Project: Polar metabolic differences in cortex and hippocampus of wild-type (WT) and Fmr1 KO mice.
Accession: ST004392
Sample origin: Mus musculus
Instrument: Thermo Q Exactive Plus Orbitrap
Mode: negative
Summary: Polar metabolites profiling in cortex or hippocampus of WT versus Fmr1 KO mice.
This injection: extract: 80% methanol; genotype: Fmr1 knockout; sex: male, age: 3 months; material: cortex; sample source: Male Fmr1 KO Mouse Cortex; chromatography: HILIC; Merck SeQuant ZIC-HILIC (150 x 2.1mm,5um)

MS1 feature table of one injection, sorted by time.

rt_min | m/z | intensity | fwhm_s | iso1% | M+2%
8.22 | 154.086 | 5.7e4 | 20 | - | -
8.22 | 186.019 | 5.1e4 | 18 | - | -
8.22 | 78.966 | 4.8e4 | 14 | - | -
8.22 | 170.041 | 4.4e4 | 8 | - | -
8.22 | 137.034 | 4.2e4 | 6 | - | -
8.22 | 228.987 | 3.5e4 | 4 | - | -
8.22 | 299.079 | 3.3e4 | 13 | - | -
8.22 | 284.089 | 1.4e5 | 20 | - | -
8.22 | 654.341 | 1.2e5 | 10 | - | -
8.22 | 515.082 | 3.9e4 | 10 | - | -
8.24 | 109.039 | 3.5e5 | 6 | - | -
8.24 | 499.108 | 2.9e5 | 14 | 15 | -
8.24 | 112.987 | 2.5e5 | 16 | - | -
8.24 | 139.983 | 2.3e5 | 6 | - | -
8.24 | 219.070 | 1.4e5 | 16 | - | -
8.24 | 88.003 | 1.3e5 | 36 | - | -
8.24 | 304.079 | 1.1e5 | 13 | - | -
8.24 | 86.023 | 8.2e4 | 14 | - | -
8.24 | 284.117 | 6.9e4 | 10 | - | -
8.24 | 88.029 | 6.4e4 | 4 | - | -
8.24 | 358.416 | 5.5e4 | 13 | - | -
8.24 | 157.051 | 5.4e4 | 6 | - | -
8.24 | 136.050 | 3.8e4 | 6 | - | -
8.25 | 402.165 | 2.5e5 | 11 | 15 | -
8.25 | 435.173 | 3.2e4 | 13 | - | -
8.27 | 231.098 | 3.5e5 | 21 | - | -
8.27 | 107.035 | 1.8e5 | 8 | - | -
8.27 | 215.115 | 1.3e5 | 16 | - | -
8.27 | 88.066 | 1.2e5 | 8 | - | -
8.27 | 88.046 | 1.2e5 | 7 | - | -
8.27 | 739.265 | 1.1e5 | 16 | - | -
8.27 | 346.015 | 9.3e4 | 21 | - | -
8.27 | 924.242 | 8.1e4 | 11 | - | -
8.27 | 239.140 | 7.7e4 | 27 | - | -
8.27 | 346.269 | 7.4e4 | 4 | - | -
8.27 | 169.097 | 6.7e4 | 6 | - | -
8.27 | 125.017 | 6.1e4 | 14 | - | -
8.27 | 258.081 | 5.0e4 | 7 | - | -
8.27 | 326.188 | 2.9e4 | 6 | - | -
8.27 | 299.100 | 6.7e4 | 11 | - | -
